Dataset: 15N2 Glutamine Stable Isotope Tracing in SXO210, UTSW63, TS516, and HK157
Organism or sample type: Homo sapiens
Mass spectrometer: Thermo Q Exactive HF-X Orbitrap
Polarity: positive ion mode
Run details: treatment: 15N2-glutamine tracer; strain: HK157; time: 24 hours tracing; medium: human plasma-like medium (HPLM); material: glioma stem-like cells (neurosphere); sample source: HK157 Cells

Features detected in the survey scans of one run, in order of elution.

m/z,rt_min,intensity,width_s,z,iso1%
117.065,2.81,4.6e4,15,-,-
223.117,2.83,1.5e5,20,-,-
246.102,2.83,4.1e4,25,-,-
229.117,2.83,2.4e4,13,-,-
121.101,2.83,2.4e4,35,-,-
166.097,2.83,2.1e4,14,-,-
261.072,2.85,9.4e4,22,-,-
96.927,2.85,2.1e4,33,-,-
173.078,2.87,2.6e4,14,-,-
252.143,2.87,2.6e4,21,-,-
100.039,2.87,2.4e4,26,-,-
118.068,2.87,2.4e4,25,-,-
227.211,2.87,2.4e4,16,-,-
106.086,2.89,4.6e4,18,-,-
118.065,2.89,4.3e4,7,-,-
246.242,2.91,2.7e4,12,-,-
247.946,2.91,2.6e4,32,-,-
190.125,2.91,2.4e4,23,-,-
149.059,2.91,2.3e4,5,-,-
250.024,2.91,2.2e4,15,-,-
129.066,2.91,2.2e4,7,-,-
152.070,2.93,2.2e5,16,-,-
148.096,2.93,7.4e4,16,-,-
212.089,2.93,2.8e4,28,-,-
332.318,2.93,2.6e4,11,-,-
209.988,2.93,2.4e4,35,-,-
168.065,2.95,7.5e4,13,-,-
134.060,2.95,4.8e4,19,-,-
150.054,2.95,3.4e4,15,-,-
231.055,2.95,3.2e4,29,-,-
663.451,2.95,2.9e4,69,-,-
745.555,2.95,2.7e4,34,-,-
393.030,2.95,2.5e4,39,-,-
285.093,2.95,2.5e4,32,-,-
702.538,2.95,2.2e4,11,-,-
170.128,2.97,3.2e5,29,-,-
355.062,2.97,2.1e5,23,1,19
132.065,2.97,1.2e5,20,-,-
127.061,2.97,4.7e4,60,-,-
75.068,2.97,3.3e4,8,-,-
113.059,2.97,2.8e4,62,-,-
167.154,2.97,2.4e4,80,-,-
223.081,2.97,2.2e4,15,-,-
150.112,2.99,1.4e5,134,-,-
181.993,2.99,4.6e4,18,-,-
262.863,2.99,2.7e4,68,-,-
226.055,2.99,2.4e4,49,-,-
214.090,3.01,1.0e5,54,-,-
110.060,3.01,2.9e4,29,-,-
251.185,3.01,2.2e4,23,-,-
322.076,3.01,2.2e4,5,-,-
744.587,3.03,2.6e4,13,-,-
194.153,3.03,2.2e4,22,-,-
112.075,3.05,2.8e4,72,-,-
242.283,3.05,2.7e4,18,-,-
770.567,3.05,2.5e4,18,-,-
707.539,3.05,2.3e4,30,-,-
189.086,3.07,2.8e4,20,-,-
127.072,3.07,2.1e4,12,-,-
118.065,3.09,2.9e4,20,-,-
840.572,3.09,2.1e4,62,-,-
157.169,3.10,1.6e5,32,-,-
75.043,3.10,2.8e4,20,-,-
237.195,3.10,2.6e4,66,-,-
256.263,3.12,3.8e4,33,-,-
156.138,3.12,2.3e4,12,-,-
96.080,3.12,2.2e4,36,-,-
166.086,3.12,2.2e4,14,-,-
118.061,3.14,1.7e5,78,-,-
193.001,3.14,1.4e5,76,-,-
224.908,3.14,4.9e4,71,-,-
141.912,3.14,2.5e4,33,-,-
156.076,3.14,2.4e4,37,-,-
387.135,3.14,2.3e4,14,-,-
101.071,3.16,1.4e5,130,-,-
421.172,3.16,2.5e4,34,-,-
310.200,3.18,4.7e4,83,-,-
140.107,3.18,3.0e4,73,-,-
273.144,3.18,2.4e4,16,-,-
105.070,3.20,3.2e4,51,-,-
176.091,3.20,2.9e4,22,-,-
98.071,3.20,2.9e4,69,-,-
212.152,3.20,2.9e4,46,-,-
247.033,3.20,2.6e4,42,-,-
218.153,3.20,2.3e4,60,-,-
88.050,3.22,3.3e5,88,-,-
170.128,3.22,3.1e5,8,-,-
122.096,3.22,2.0e5,67,-,-
273.973,3.22,6.5e4,110,-,-
113.115,3.22,4.3e4,32,-,-
194.102,3.22,2.7e4,16,-,-
226.190,3.24,1.2e5,174,-,-
236.034,3.24,8.5e4,15,-,-
263.095,3.24,5.9e4,25,-,-
289.947,3.24,4.8e4,9,-,-
207.158,3.24,3.6e4,30,-,-
284.294,3.24,3.3e4,95,-,-
220.061,3.24,3.2e4,16,-,-
755.575,3.24,2.9e4,22,-,-
212.037,3.24,2.8e4,83,-,-
